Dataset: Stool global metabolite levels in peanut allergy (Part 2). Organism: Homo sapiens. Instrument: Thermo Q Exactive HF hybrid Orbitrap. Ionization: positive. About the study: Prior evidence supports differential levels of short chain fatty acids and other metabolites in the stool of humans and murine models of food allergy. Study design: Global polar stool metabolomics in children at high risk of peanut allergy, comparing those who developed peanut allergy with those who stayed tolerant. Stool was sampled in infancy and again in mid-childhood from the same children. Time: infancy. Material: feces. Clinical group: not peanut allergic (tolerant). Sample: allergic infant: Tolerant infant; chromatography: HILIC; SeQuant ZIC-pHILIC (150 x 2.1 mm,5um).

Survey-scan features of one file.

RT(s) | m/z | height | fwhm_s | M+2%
735 | 276.165 | 6.1e5 | 15 | -
735 | 101.080 | 4.3e5 | 8 | -
735 | 212.175 | 2.5e5 | 27 | -
735 | 156.077 | 2.4e5 | 27 | -
735 | 238.091 | 2.2e5 | 19 | -
735 | 176.056 | 1.8e5 | 12 | -
735 | 80.063 | 1.5e5 | 12 | -
735 | 156.099 | 1.3e5 | 11 | -
735 | 90.092 | 1.2e5 | 18 | -
735 | 140.034 | 1.1e5 | 14 | -
736 | 246.107 | 3.7e5 | 19 | -
736 | 272.170 | 1.4e5 | 32 | -
736 | 205.119 | 1.3e5 | 15 | -
736 | 213.096 | 1.3e5 | 9 | -
738 | 163.133 | 1.5e5 | 14 | -
738 | 80.037 | 1.5e5 | 22 | -
738 | 373.180 | 1.3e5 | 10 | -
738 | 275.170 | 1.2e5 | 20 | -
738 | 143.091 | 1.2e5 | 9 | -
739 | 259.139 | 4.9e5 | 17 | -
739 | 246.110 | 3.7e5 | 17 | -
739 | 164.092 | 2.9e5 | 30 | -
739 | 102.128 | 2.9e5 | 32 | -
739 | 169.098 | 1.9e5 | 22 | -
739 | 373.183 | 1.3e5 | 12 | -
739 | 249.107 | 1.2e5 | 15 | -
741 | 291.168 | 2.8e5 | 14 | -
741 | 133.098 | 2.2e5 | 19 | -
741 | 70.066 | 1.7e5 | 13 | -
742 | 259.141 | 6.9e5 | 14 | -
742 | 177.101 | 3.9e5 | 12 | 11
742 | 118.065 | 1.9e5 | 7 | -
742 | 165.089 | 1.6e5 | 11 | -
742 | 164.097 | 1.5e5 | 22 | -
742 | 80.063 | 1.3e5 | 13 | -
742 | 189.099 | 1.2e5 | 8 | -
743 | 245.114 | 6.2e5 | 12 | 7
743 | 171.596 | 4.5e5 | 21 | -
743 | 176.146 | 3.1e5 | 14 | -
743 | 291.165 | 2.5e5 | 24 | -
743 | 248.159 | 1.7e5 | 14 | -
743 | 146.981 | 1.7e5 | 14 | -
744 | 176.061 | 3.2e5 | 9 | -
744 | 320.147 | 2.6e5 | 28 | -
744 | 248.162 | 1.8e5 | 15 | -
744 | 90.092 | 1.3e5 | 27 | -
744 | 233.126 | 1.2e5 | 13 | -
746 | 160.097 | 5.1e5 | 11 | -
746 | 185.056 | 1.3e5 | 8 | -
748 | 247.158 | 1.3e5 | 18 | -
751 | 160.097 | 4.3e5 | 7 | -
751 | 118.064 | 2.0e5 | 15 | -
751 | 148.061 | 2.0e5 | 13 | -
751 | 169.098 | 1.7e5 | 14 | -
751 | 365.108 | 1.4e5 | 34 | -
752 | 360.148 | 3.1e5 | 36 | -
752 | 365.104 | 1.7e5 | 36 | -
752 | 192.033 | 1.6e5 | 12 | -
752 | 245.076 | 1.4e5 | 19 | -
752 | 272.173 | 1.2e5 | 38 | -
753 | 360.152 | 2.6e5 | 34 | -
753 | 213.099 | 2.4e5 | 23 | -
753 | 185.056 | 2.3e5 | 14 | -
753 | 245.078 | 1.5e5 | 17 | -
753 | 140.035 | 1.3e5 | 26 | -
753 | 190.012 | 1.1e5 | 13 | -
755 | 298.105 | 2.6e5 | 13 | -
755 | 166.072 | 2.5e5 | 13 | -
755 | 282.194 | 1.8e5 | 24 | -
755 | 217.081 | 1.4e5 | 12 | -
755 | 151.597 | 1.3e5 | 18 | -
756 | 334.123 | 2.6e5 | 17 | -
756 | 217.083 | 1.7e5 | 10 | -
756 | 282.191 | 1.6e5 | 29 | -
756 | 233.114 | 1.3e5 | 10 | -
756 | 143.091 | 1.2e5 | 27 | -
757 | 253.128 | 1.7e5 | 14 | -
759 | 209.140 | 7.3e5 | 13 | -
759 | 114.103 | 4.9e5 | 13 | -
759 | 127.570 | 3.6e5 | 13 | -
759 | 132.102 | 3.4e5 | 91 | -
759 | 334.126 | 2.6e5 | 15 | -
759 | 298.102 | 2.5e5 | 17 | -
759 | 259.147 | 1.6e5 | 15 | -
759 | 351.211 | 1.3e5 | 15 | -
759 | 148.072 | 1.2e5 | 10 | -
759 | 315.157 | 1.1e5 | 17 | -
760 | 315.153 | 1.5e5 | 14 | -
760 | 80.037 | 1.4e5 | 14 | -
763 | 263.161 | 6.2e5 | 24 | -
763 | 88.076 | 2.7e5 | 35 | -
763 | 253.131 | 1.5e5 | 17 | -
765 | 213.099 | 2.4e5 | 10 | -
765 | 191.140 | 2.2e5 | 16 | -
765 | 144.102 | 1.6e5 | 24 | -
765 | 133.098 | 1.6e5 | 71 | -
765 | 303.176 | 1.5e5 | 15 | -
766 | 172.072 | 3.5e5 | 11 | -
766 | 303.179 | 1.8e5 | 14 | -
766 | 230.076 | 1.6e5 | 22 | -
